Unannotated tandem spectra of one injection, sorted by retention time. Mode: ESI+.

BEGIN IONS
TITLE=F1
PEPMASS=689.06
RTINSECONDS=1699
343.016 231
355.258 268
358.252 246
365.327 203
373.319 209
429.383 542
438.943 238
446.296 391
491.464 207
500.271 255
533.359 216
561.263 549
570.066 207
630.354 327
643.372 245
644.352 246
645.417 307
652.353 358
660.960 388
670.339 999
671.032 636
671.561 954
END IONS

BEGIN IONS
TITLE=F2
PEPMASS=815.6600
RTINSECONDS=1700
351.170 73
375.400 140
376.278 74
481.443 75
491.237 69
501.084 106
520.381 68
531.255 69
539.348 151
653.370 68
663.237 84
671.195 73
725.389 217
747.173 81
755.455 98
757.310 999
771.250 170
773.307 430
775.262 82
796.760 186
797.403 347
799.490 68
END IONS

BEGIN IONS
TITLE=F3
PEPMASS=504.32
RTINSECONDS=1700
287.802 87
305.214 98
359.173 131
371.182 101
373.098 154
401.062 101
424.271 222
433.157 105
442.379 141
447.456 89
458.107 179
459.191 275
460.165 180
461.369 230
462.135 90
468.336 106
476.169 185
477.321 157
485.246 137
486.197 999
487.253 391
488.169 212
END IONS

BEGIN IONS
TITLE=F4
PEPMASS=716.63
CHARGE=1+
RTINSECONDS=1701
342.252 175
350.142 249
357.077 216
366.194 267
398.196 181
406.302 220
423.289 173
445.266 169
448.212 194
451.168 252
467.237 168
554.181 217
557.153 373
566.594 181
588.632 189
596.304 212
628.470 170
644.318 202
651.809 252
658.426 168
698.239 999
699.292 436
END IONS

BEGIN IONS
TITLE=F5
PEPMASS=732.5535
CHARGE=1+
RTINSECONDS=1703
317.284 199
356.328 299
368.996 168
377.983 232
383.060 168
398.349 244
416.507 317
428.278 179
441.302 196
453.052 243
459.028 234
504.495 194
528.262 343
650.386 240
652.276 233
664.028 366
682.189 172
696.402 311
700.237 231
704.308 338
714.388 999
715.335 606
END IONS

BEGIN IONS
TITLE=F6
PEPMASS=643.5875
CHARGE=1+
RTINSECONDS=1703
226.096 137
295.342 201
331.293 135
389.051 284
392.435 133
428.224 174
497.387 169
515.431 238
526.853 123
542.486 129
544.003 182
557.213 247
562.946 135
581.281 169
584.310 161
599.354 775
601.452 319
608.494 195
625.375 999
625.976 370
626.538 121
627.359 165
END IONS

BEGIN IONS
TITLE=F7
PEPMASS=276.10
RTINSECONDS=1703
175.987 93
178.190 85
202.062 118
203.048 152
204.074 124
214.128 104
216.078 217
217.063 170
218.204 196
220.172 112
230.084 155
231.008 137
232.159 231
233.134 114
234.190 141
240.118 147
246.228 171
247.129 94
248.139 296
257.194 204
258.175 999
259.111 227
END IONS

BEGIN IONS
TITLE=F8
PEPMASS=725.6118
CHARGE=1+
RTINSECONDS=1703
246.979 50
365.176 78
376.282 43
393.269 39
429.472 108
431.054 999
448.898 136
472.427 92
489.425 41
531.286 50
589.166 37
609.183 41
637.050 45
645.467 87
667.644 123
679.001 59
681.169 109
683.488 90
689.482 70
695.298 56
707.113 175
708.014 196
END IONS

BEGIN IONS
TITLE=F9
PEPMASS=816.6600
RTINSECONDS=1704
328.209 137
470.295 126
481.260 188
483.289 110
509.285 110
525.167 330
533.307 202
612.086 116
613.280 227
665.582 161
712.310 148
751.727 115
757.885 316
758.496 999
770.128 212
774.332 768
775.369 215
780.040 136
780.650 434
798.042 335
798.787 610
799.569 115
END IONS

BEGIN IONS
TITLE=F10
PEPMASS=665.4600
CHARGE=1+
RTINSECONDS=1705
495.433 36
496.164 48
497.271 32
551.177 36
552.232 242
553.282 289
607.162 99
608.229 736
609.191 999
647.287 93
648.249 42
END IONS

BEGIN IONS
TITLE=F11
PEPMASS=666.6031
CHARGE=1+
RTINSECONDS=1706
431.392 65
433.285 81
461.379 85
505.420 70
538.371 83
539.240 91
552.143 86
554.331 243
594.551 103
595.518 112
598.576 99
602.395 187
608.486 75
609.285 392
610.307 999
620.142 76
621.817 118
623.272 154
625.564 103
630.219 68
648.411 191
649.203 314
END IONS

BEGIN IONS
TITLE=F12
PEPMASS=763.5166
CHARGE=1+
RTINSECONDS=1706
263.107 330
367.130 354
397.991 467
421.314 340
428.258 614
429.145 932
433.168 493
437.224 450
497.259 502
606.539 512
613.707 568
620.300 266
635.463 322
659.402 482
662.319 295
691.395 269
696.270 380
703.269 262
719.326 999
727.439 565
735.880 316
745.142 994
END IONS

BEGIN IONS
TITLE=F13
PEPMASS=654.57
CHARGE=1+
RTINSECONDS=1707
215.194 177
261.082 148
303.283 132
334.147 168
376.328 131
383.281 999
384.012 204
401.282 252
429.443 156
431.312 134
473.426 451
474.345 618
509.143 158
513.322 136
527.431 158
553.169 147
569.394 265
590.201 139
595.150 177
610.186 264
613.683 127
636.195 827
END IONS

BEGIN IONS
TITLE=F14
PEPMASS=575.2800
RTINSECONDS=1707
239.223 31
455.296 999
456.266 184
471.383 82
487.380 33
495.318 358
496.044 38
531.163 70
547.310 43
556.214 74
556.991 132
557.549 85
558.273 44
END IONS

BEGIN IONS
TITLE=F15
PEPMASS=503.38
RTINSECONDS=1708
193.072 102
298.956 64
343.215 114
357.265 203
358.277 193
413.175 64
441.354 72
443.178 99
444.036 183
445.134 227
457.219 71
458.166 155
459.251 336
460.222 226
461.350 141
462.127 69
466.964 203
475.268 175
481.694 81
485.207 999
486.197 290
487.161 965
END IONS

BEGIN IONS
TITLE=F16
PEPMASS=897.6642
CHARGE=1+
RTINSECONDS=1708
272.245 338
397.201 224
477.250 999
479.502 185
501.032 195
504.368 224
521.319 233
548.312 405
559.427 200
591.374 213
600.399 183
605.243 199
690.459 196
733.284 239
734.544 397
764.079 169
765.155 223
777.696 199
811.145 211
860.922 239
878.710 757
879.565 244
END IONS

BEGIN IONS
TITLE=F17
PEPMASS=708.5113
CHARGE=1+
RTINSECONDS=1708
581.342 38
607.269 51
608.185 94
651.479 47
663.194 166
664.282 999
665.126 45
673.194 39
691.301 138
END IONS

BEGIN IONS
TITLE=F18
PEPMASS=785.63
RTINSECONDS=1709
357.250 117
417.000 104
437.445 109
451.433 108
473.066 175
489.514 240
494.463 165
524.045 131
625.147 131
645.136 110
679.940 200
683.051 801
683.654 148
685.534 160
691.381 135
699.002 124
701.431 122
739.207 122
743.576 550
762.428 210
767.392 999
768.499 194
END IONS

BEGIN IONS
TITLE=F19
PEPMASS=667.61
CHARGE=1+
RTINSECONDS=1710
252.314 188
356.987 171
372.306 348
473.403 218
477.273 268
538.943 167
552.351 181
587.248 374
602.078 229
607.214 332
608.469 325
611.306 185
621.236 275
622.354 688
623.548 408
632.019 483
636.233 230
637.332 197
638.445 225
649.307 999
650.303 377
651.853 174
END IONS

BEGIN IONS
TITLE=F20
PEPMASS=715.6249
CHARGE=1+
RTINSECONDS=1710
362.248 457
377.092 375
399.067 450
441.217 234
490.479 210
528.168 241
556.389 203
569.360 340
583.057 245
595.472 248
605.896 473
613.057 309
613.706 365
657.414 999
658.527 338
668.863 294
670.192 213
671.372 471
683.002 202
688.102 317
692.435 363
697.291 542
END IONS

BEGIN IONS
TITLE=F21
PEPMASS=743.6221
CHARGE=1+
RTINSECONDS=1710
236.293 153
390.117 97
396.199 134
412.215 90
420.071 119
490.392 119
491.481 116
559.457 179
616.638 90
629.478 125
639.252 154
652.615 92
671.383 103
680.244 123
700.358 126
701.215 220
703.224 123
708.300 446
722.190 100
725.922 197
726.448 999
728.543 261
END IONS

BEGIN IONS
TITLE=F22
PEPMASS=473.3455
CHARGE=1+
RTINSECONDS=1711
411.201 50
413.300 921
428.363 96
429.174 149
430.235 103
431.307 999
437.119 44
445.090 56
446.282 59
454.216 62
455.219 323
456.089 138
END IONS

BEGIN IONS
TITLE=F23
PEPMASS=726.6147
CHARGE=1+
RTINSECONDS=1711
342.156 459
352.140 251
356.996 203
358.406 222
372.278 201
414.250 189
431.087 912
432.186 999
446.353 239
471.252 204
473.191 410
474.169 207
565.177 357
589.517 318
598.337 244
680.451 273
682.151 559
683.170 477
684.019 367
690.411 291
708.407 573
709.430 487
END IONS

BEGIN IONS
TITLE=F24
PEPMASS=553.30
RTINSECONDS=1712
343.291 116
362.886 175
393.021 211
404.227 114
456.769 120
463.405 110
489.219 149
491.317 307
494.353 138
499.405 144
506.969 119
507.481 188
508.149 183
509.226 449
510.363 193
517.195 133
518.064 207
520.848 118
526.296 210
534.320 220
535.115 999
536.160 608
END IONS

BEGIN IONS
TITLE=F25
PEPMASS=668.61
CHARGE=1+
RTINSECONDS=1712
334.120 165
339.331 148
345.336 155
361.194 150
401.267 225
473.364 644
509.442 155
541.410 287
548.250 180
562.222 146
570.452 234
600.174 163
604.321 290
609.581 191
623.126 202
624.251 497
625.356 453
638.397 256
640.519 192
650.238 999
651.400 645
660.146 188
END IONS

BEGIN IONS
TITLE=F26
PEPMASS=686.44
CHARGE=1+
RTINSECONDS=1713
372.226 119
373.224 142
460.296 106
498.208 167
519.379 122
524.284 122
527.027 166
551.233 112
555.395 110
559.466 113
569.327 111
603.306 135
626.375 156
642.398 202
645.342 164
650.511 126
655.499 144
657.352 163
667.441 368
668.159 999
668.915 200
669.603 155
END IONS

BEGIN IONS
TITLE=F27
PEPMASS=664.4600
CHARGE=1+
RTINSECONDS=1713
551.197 247
552.222 354
607.300 596
608.312 999
END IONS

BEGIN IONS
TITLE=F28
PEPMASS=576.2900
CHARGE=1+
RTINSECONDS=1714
455.335 999
456.363 260
471.268 35
495.272 308
496.357 66
END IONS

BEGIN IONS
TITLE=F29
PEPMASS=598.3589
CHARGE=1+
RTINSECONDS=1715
401.320 30
408.234 35
473.337 999
552.490 185
553.099 84
554.294 80
579.458 62
580.551 164
581.215 84
END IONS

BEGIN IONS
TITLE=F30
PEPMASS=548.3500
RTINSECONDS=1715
312.078 123
345.081 121
385.417 163
389.222 227
403.149 187
433.386 222
468.379 213
476.365 158
487.280 267
488.264 152
491.225 180
502.242 173
504.322 319
505.235 571
506.381 289
507.213 150
519.235 272
520.260 189
521.478 146
529.525 383
530.244 999
531.249 838
END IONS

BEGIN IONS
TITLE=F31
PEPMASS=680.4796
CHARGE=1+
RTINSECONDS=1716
303.738 338
332.190 299
441.135 260
473.514 955
475.561 254
534.371 277
537.302 246
553.309 359
559.832 233
570.418 249
606.303 225
608.407 400
619.029 254
620.206 270
621.486 559
635.277 288
636.141 592
644.510 271
661.305 547
662.178 686
662.818 999
663.439 665
END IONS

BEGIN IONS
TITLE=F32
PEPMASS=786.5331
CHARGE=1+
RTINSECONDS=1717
429.220 138
435.026 63
473.460 75
474.310 85
475.147 99
490.045 90
581.598 67
607.328 73
608.349 189
654.255 144
656.085 66
659.191 112
663.503 190
664.404 999
705.381 102
741.605 76
743.373 227
745.537 121
751.247 61
753.289 74
768.927 152
769.545 103
END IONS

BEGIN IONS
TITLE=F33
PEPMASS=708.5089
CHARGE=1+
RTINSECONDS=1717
607.280 180
663.235 999
663.888 33
690.291 45
708.515 71
END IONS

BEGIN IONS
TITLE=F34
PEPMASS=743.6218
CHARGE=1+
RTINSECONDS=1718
359.254 135
381.116 250
390.167 156
413.203 102
421.265 116
473.286 102
489.109 364
514.366 158
569.242 137
591.499 100
615.377 317
664.432 265
669.214 110
673.396 101
682.940 110
685.551 145
699.517 214
700.197 186
708.294 129
713.517 152
724.440 138
725.460 999
END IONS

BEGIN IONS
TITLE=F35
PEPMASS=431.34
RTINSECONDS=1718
179.037 43
319.280 32
371.309 40
372.153 61
385.157 58
387.149 78
388.100 77
389.046 37
395.022 45
399.181 31
403.199 53
404.274 34
413.239 999
414.196 122
END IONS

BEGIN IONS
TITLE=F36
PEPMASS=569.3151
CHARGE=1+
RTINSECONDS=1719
273.052 100
373.900 79
383.145 76
401.286 93
423.119 103
429.082 89
449.527 88
500.242 76
510.236 85
524.355 161
525.300 397
526.325 140
527.606 143
534.183 138
537.041 138
539.303 96
541.170 173
542.412 105
549.803 83
550.363 258
551.191 999
552.251 305
END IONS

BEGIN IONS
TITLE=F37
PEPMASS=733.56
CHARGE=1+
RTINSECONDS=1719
266.099 211
294.038 115
326.266 151
343.949 117
383.191 188
399.373 177
447.254 99
456.003 158
474.263 225
479.476 179
489.376 132
503.068 128
521.467 127
537.948 130
547.316 114
562.460 184
612.506 92
661.422 142
663.218 94
665.279 170
697.230 247
715.326 999
END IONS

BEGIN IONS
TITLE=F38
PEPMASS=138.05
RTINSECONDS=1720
55.980 49
68.989 74
82.017 70
96.067 614
96.892 999
106.126 142
109.918 486
111.003 256
120.111 174
120.936 226
135.923 56
END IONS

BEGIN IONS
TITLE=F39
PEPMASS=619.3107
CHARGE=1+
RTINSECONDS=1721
499.401 999
500.403 203
539.294 114
601.304 59
END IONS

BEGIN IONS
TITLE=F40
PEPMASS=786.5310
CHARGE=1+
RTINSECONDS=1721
415.315 31
430.327 53
453.187 38
489.244 38
551.288 50
571.394 34
607.329 118
663.239 999
680.183 50
682.671 36
683.788 73
706.283 42
728.359 60
744.562 43
758.333 33
767.371 46
768.405 119
776.518 42
END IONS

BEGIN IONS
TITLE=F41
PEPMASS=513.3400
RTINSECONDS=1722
372.309 82
384.244 96
416.400 109
445.359 83
447.169 74
451.256 142
453.395 139
454.067 173
455.296 75
465.187 68
467.115 252
468.398 170
469.153 763
470.204 215
471.154 89
482.128 105
483.154 117
485.149 184
494.266 124
495.242 999
496.143 348
497.384 156
END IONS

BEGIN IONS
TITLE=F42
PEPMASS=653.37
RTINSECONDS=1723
383.302 59
473.301 999
552.965 41
635.116 68
END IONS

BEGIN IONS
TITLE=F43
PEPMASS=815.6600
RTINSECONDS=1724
368.957 198
372.083 96
413.169 228
451.197 119
462.435 110
477.386 111
481.395 107
515.142 107
550.087 129
630.545 142
663.948 280
707.810 96
752.625 105
756.920 337
757.451 999
769.512 175
771.724 220
773.207 929
775.129 337
797.436 783
798.383 142
799.403 212
END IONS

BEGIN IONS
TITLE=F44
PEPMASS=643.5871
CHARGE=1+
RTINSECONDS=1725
303.320 161
313.127 230
368.204 303
401.470 198
517.956 165
518.523 716
539.417 180
541.458 240
543.278 220
553.578 213
575.395 620
586.353 188
588.250 255
597.289 447
599.228 367
600.147 255
607.141 477
608.740 152
610.206 150
625.365 999
626.009 396
626.573 426
END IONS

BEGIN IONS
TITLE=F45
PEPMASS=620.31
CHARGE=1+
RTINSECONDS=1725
499.312 999
500.346 599
501.465 56
539.379 117
540.429 76
620.304 222
END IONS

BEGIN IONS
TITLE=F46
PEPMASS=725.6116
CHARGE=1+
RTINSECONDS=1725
402.143 81
430.258 59
431.146 999
445.086 94
448.885 74
449.438 45
462.150 61
472.304 36
495.054 44
524.442 61
579.320 42
617.167 38
621.529 46
623.471 51
661.752 45
666.314 92
681.445 66
682.331 85
682.972 95
689.561 105
707.022 60
707.686 53
END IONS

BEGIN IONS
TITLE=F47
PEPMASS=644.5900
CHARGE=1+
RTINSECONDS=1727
202.900 176
270.888 179
306.345 211
321.172 210
371.356 218
412.761 245
449.366 204
453.413 305
478.114 199
485.298 283
517.228 999
518.352 361
584.258 552
585.663 364
600.916 290
608.449 305
612.345 431
613.288 177
616.162 202
626.186 900
626.690 195
627.382 660
END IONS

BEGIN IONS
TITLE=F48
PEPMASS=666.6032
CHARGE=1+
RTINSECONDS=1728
296.071 220
335.136 347
369.319 228
388.286 233
420.318 251
466.809 229
505.233 320
510.389 216
521.392 302
553.291 327
581.645 381
595.248 455
606.117 294
609.409 953
610.278 626
622.524 366
623.234 501
625.774 308
636.546 255
638.135 295
648.298 886
649.278 999
END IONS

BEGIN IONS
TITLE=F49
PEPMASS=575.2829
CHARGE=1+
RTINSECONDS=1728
455.347 999
456.357 123
471.275 39
490.417 34
495.313 277
496.282 48
515.354 31
532.340 34
557.055 84
558.320 37
END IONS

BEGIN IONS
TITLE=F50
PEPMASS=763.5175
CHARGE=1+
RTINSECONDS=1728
258.238 157
339.370 226
348.423 163
460.953 256
518.293 238
544.178 205
561.261 180
601.486 204
607.121 212
617.504 204
635.279 272
651.274 183
663.320 200
698.755 166
701.212 271
717.120 552
719.233 393
727.303 740
735.483 509
745.296 999
745.972 163
755.154 233
END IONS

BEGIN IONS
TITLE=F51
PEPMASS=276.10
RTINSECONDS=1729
176.022 119
190.021 153
202.075 177
203.098 130
214.081 142
215.064 161
216.148 298
217.145 194
218.100 182
229.260 140
230.144 373
232.138 284
233.190 136
234.189 152
240.162 115
245.150 246
246.113 159
247.090 145
248.052 324
257.231 383
258.146 999
259.167 212
END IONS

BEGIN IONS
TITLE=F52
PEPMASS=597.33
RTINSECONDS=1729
402.139 145
429.132 120
441.248 155
456.429 120
469.262 246
509.293 203
517.451 533
535.294 239
536.735 153
537.439 218
538.245 147
551.228 829
552.293 206
553.133 248
554.417 174
561.228 148
567.213 166
569.234 302
578.454 574
579.207 999
580.194 719
582.424 120
END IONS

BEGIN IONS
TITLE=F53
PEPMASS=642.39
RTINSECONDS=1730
364.439 80
396.098 60
473.303 123
484.075 73
516.189 60
517.346 999
528.924 83
563.383 72
569.361 80
573.028 56
580.373 112
583.265 110
585.348 74
596.458 253
597.262 183
599.019 194
601.204 88
614.361 76
615.526 85
623.441 74
624.341 594
625.081 123
END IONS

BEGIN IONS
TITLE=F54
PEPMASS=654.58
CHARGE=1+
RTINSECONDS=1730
200.997 463
233.130 184
242.972 189
266.206 151
346.065 148
355.347 207
383.358 809
384.385 265
389.328 318
401.411 218
474.314 431
504.283 192
508.233 166
527.230 172
586.709 151
610.302 391
622.838 205
625.155 184
627.324 142
636.297 999
637.218 234
653.024 409
END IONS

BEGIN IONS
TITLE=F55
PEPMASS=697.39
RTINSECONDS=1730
391.203 65
429.285 92
445.209 765
462.915 90
473.379 96
517.338 999
518.155 74
518.734 70
521.189 147
569.496 142
577.070 105
577.883 64
608.392 77
617.107 77
629.081 86
636.389 88
637.336 184
652.677 125
653.331 111
678.419 104
679.198 190
680.148 162
END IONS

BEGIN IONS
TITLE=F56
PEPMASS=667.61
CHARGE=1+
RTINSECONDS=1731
307.271 163
313.127 242
369.337 275
455.006 230
481.289 162
493.255 191
497.077 229
512.395 182
539.494 254
567.135 187
579.418 228
593.171 175
603.362 232
605.224 180
621.316 367
623.258 664
624.320 292
631.253 280
639.069 294
640.519 173
649.385 999
650.295 334
END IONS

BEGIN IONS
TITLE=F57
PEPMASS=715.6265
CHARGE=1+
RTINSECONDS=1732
282.067 126
363.439 210
445.504 108
507.254 137
513.363 99
517.740 130
518.314 127
531.251 98
555.312 142
579.354 102
595.458 221
620.710 129
648.961 109
657.293 155
671.489 101
672.385 106
677.141 123
679.081 99
683.221 144
696.155 182
697.349 999
698.306 212
END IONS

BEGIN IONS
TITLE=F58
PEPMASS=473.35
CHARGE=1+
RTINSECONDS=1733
371.218 42
374.306 34
399.160 41
401.224 37
411.309 33
412.109 30
413.251 999
414.213 60
427.180 39
428.174 76
429.119 84
429.683 31
430.280 56
431.259 730
432.059 32
437.149 69
441.351 54
445.283 54
454.337 61
455.104 307
456.275 87
END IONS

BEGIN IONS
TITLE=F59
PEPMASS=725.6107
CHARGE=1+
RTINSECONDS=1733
386.213 233
390.797 136
429.309 137
430.990 685
432.075 999
445.217 211
449.130 254
450.039 133
456.154 187
462.143 137
473.358 384
517.360 962
557.457 253
575.720 151
654.387 127
680.283 383
682.194 157
684.458 342
690.437 186
708.535 422
709.183 200
717.454 134
END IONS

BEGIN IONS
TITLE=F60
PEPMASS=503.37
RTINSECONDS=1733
193.096 134
209.002 77
356.945 86
366.298 103
374.173 63
397.416 65
417.250 71
444.031 82
444.875 143
446.291 84
457.134 324
458.141 88
459.102 244
460.131 191
461.283 170
466.995 158
473.352 131
475.186 185
476.289 79
485.238 778
486.144 412
487.154 999
END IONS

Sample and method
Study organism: Coral reef sea water
Mass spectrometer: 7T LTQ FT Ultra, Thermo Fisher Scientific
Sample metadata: treatment: off reef seawater; method: reverse phase LC, positive ESI, FT-ICR; setting: near-shore hard bottom reef; material: seawater dissolved organic matter extract
Dataset: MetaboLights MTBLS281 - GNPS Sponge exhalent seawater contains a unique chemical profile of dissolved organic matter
